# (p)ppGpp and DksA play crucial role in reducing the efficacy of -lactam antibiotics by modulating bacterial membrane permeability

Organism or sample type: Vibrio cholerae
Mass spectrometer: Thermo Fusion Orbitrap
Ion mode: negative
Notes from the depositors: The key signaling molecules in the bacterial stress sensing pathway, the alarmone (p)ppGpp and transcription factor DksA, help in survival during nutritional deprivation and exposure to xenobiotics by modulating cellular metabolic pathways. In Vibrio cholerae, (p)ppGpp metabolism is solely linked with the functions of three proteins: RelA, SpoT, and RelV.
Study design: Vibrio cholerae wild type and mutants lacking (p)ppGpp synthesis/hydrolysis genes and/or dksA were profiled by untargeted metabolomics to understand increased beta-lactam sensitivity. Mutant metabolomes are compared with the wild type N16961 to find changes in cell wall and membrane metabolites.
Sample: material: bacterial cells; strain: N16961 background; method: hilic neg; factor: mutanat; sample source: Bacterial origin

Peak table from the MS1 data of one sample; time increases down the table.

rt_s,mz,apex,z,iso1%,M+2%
490,498.8447,6.1e3,-,-,-
490,494.8861,5.9e3,-,-,-
490,470.8416,5.8e3,-,-,-
490,99.0450,5.6e3,-,-,-
490,113.0606,5.1e3,-,-,-
492,534.8397,6.4e3,-,-,-
494,314.9058,1.1e4,-,-,-
494,132.8677,1.0e4,-,-,-
494,180.8399,9.3e3,-,-,-
494,154.9282,8.0e3,-,-,-
496,178.8429,1.5e4,-,-,-
496,270.9162,1.4e4,-,-,-
498,98.9667,5.0e4,-,-,-
498,94.9249,2.7e4,-,-,-
498,376.9063,2.5e4,-,-,-
498,352.8619,2.4e4,-,-,-
498,159.1138,8.1e3,-,-,-
498,492.8234,6.4e3,-,-,-
498,264.9137,5.6e3,-,-,-
498,132.0202,4.7e3,-,-,-
499,278.9293,4.4e4,-,-,-
499,115.0035,1.3e4,-,-,-
499,450.8964,9.1e3,-,-,-
499,388.8384,7.0e3,-,-,-
499,630.8195,6.4e3,-,-,-
499,510.7948,5.2e3,-,-,-
499,526.7694,5.1e3,-,-,-
499,535.0850,4.9e3,-,-,-
499,588.8087,4.7e3,-,-,-
501,191.0197,1.4e4,-,-,-
501,328.8748,8.3e3,-,-,-
501,508.7973,8.1e3,-,-,-
501,410.8204,7.0e3,-,-,-
501,85.0293,5.6e3,-,-,-
501,230.8977,5.0e3,-,-,-
501,257.2400,4.9e3,-,-,-
501,213.1860,4.9e3,-,-,-
503,229.0120,8.5e3,-,-,-
503,490.8316,6.5e3,-,-,-
505,89.0242,5.4e4,-,-,-
